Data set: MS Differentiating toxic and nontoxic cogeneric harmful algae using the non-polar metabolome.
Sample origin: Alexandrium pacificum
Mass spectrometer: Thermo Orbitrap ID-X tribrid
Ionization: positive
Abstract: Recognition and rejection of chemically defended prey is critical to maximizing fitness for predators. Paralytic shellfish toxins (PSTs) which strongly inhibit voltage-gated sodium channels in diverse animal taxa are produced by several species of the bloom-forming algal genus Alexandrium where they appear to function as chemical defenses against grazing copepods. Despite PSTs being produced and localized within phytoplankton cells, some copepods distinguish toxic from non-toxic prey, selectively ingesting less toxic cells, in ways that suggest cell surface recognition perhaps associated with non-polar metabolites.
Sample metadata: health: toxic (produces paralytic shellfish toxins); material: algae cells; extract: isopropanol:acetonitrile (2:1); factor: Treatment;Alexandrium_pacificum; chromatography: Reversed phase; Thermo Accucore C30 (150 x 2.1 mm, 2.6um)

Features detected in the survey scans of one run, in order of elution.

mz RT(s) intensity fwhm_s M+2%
826.604 158 1.1e6 3 -
335.258 158 1.0e6 3 -
760.485 158 9.5e5 3 -
806.534 158 9.5e5 3 -
517.423 158 8.5e5 2 -
414.442 158 8.1e5 3 -
566.551 158 6.9e5 7 -
745.502 158 6.8e5 4 -
463.415 158 6.3e5 6 -
447.381 158 5.9e5 5 -
754.526 159 2.2e6 3 17
880.594 159 1.2e6 3 -
759.481 159 1.1e6 4 -
1052.832 159 1.1e6 2 -
848.513 159 9.6e5 2 -
173.448 159 8.2e5 6 -
1051.829 159 7.9e5 2 -
360.290 159 7.7e5 4 -
768.583 159 7.7e5 5 -
854.635 159 6.7e5 4 -
709.465 159 6.6e5 6 -
461.360 159 6.3e5 6 -
1044.026 159 5.7e5 2 -
742.568 159 5.7e5 3 -
990.703 159 1.3e6 3 19
439.378 159 1.1e6 4 -
495.441 159 9.0e5 8 -
974.565 159 7.5e5 5 -
344.266 159 5.6e5 4 -
976.599 160 1.9e6 4 23
1884.058 160 8.7e5 4 59
621.520 160 8.2e5 3 -
755.522 160 7.7e5 5 -
1032.662 160 5.6e5 3 -
875.584 161 1.7e6 3 -
880.540 161 1.7e6 4 -
704.510 161 1.5e6 6 -
812.604 161 1.3e6 4 21
607.436 161 1.0e6 4 -
684.484 161 8.4e5 5 -
789.571 161 8.0e5 3 -
1018.646 161 6.3e5 4 -
868.570 161 5.5e5 4 -
766.583 161 2.2e6 3 -
798.588 161 2.1e6 5 -
756.541 161 1.9e6 5 -
864.693 161 1.8e6 3 -
660.484 161 1.0e6 8 -
659.450 161 8.2e5 8 -
788.567 161 7.6e5 5 -
668.489 161 5.5e5 10 -
869.648 162 2.9e6 3 15
830.614 162 2.2e6 5 -
708.484 162 2.1e6 6 15
654.494 162 1.7e6 6 -
502.410 162 1.1e6 5 -
593.441 162 9.0e5 4 -
698.542 162 8.2e5 3 -
507.366 162 8.1e5 6 -
976.651 162 8.0e5 3 -
905.625 162 7.3e5 4 -
673.445 162 6.1e5 6 -
666.473 162 5.9e5 3 -
660.453 162 5.7e5 7 -
847.666 162 5.6e5 3 -
633.434 162 3.7e6 4 7
712.572 162 1.7e6 3 -
828.599 162 1.6e6 4 -
665.439 162 7.3e5 4 -
611.452 162 7.0e5 4 -
583.364 162 6.9e5 4 -
1004.682 162 6.3e5 3 -
642.473 162 6.0e5 9 -
583.415 163 2.9e6 6 -
656.510 163 2.8e6 3 10
698.557 163 2.4e6 3 13
792.541 163 1.2e6 4 -
724.557 163 1.0e6 4 -
417.377 163 8.3e5 4 -
458.420 163 7.7e5 10 -
654.515 163 7.6e5 3 -
279.159 163 6.3e5 11 -
436.342 163 3.6e6 4 -
393.298 163 2.4e6 10 -
832.573 163 2.3e6 3 15
478.389 163 2.2e6 3 -
730.583 163 1.8e6 4 -
492.405 163 1.1e6 4 -
423.383 163 9.6e5 4 -
541.502 163 7.4e5 9 -
713.439 163 7.0e5 6 -
803.543 163 6.2e5 2 -
783.575 163 5.9e5 4 -
453.394 164 9.3e5 4 -
697.444 164 8.5e5 7 -
625.425 164 7.6e5 4 -
610.489 164 7.0e5 3 -
661.465 164 6.2e5 6 -
708.416 164 4.5e6 3 -
621.311 164 3.6e6 3 -
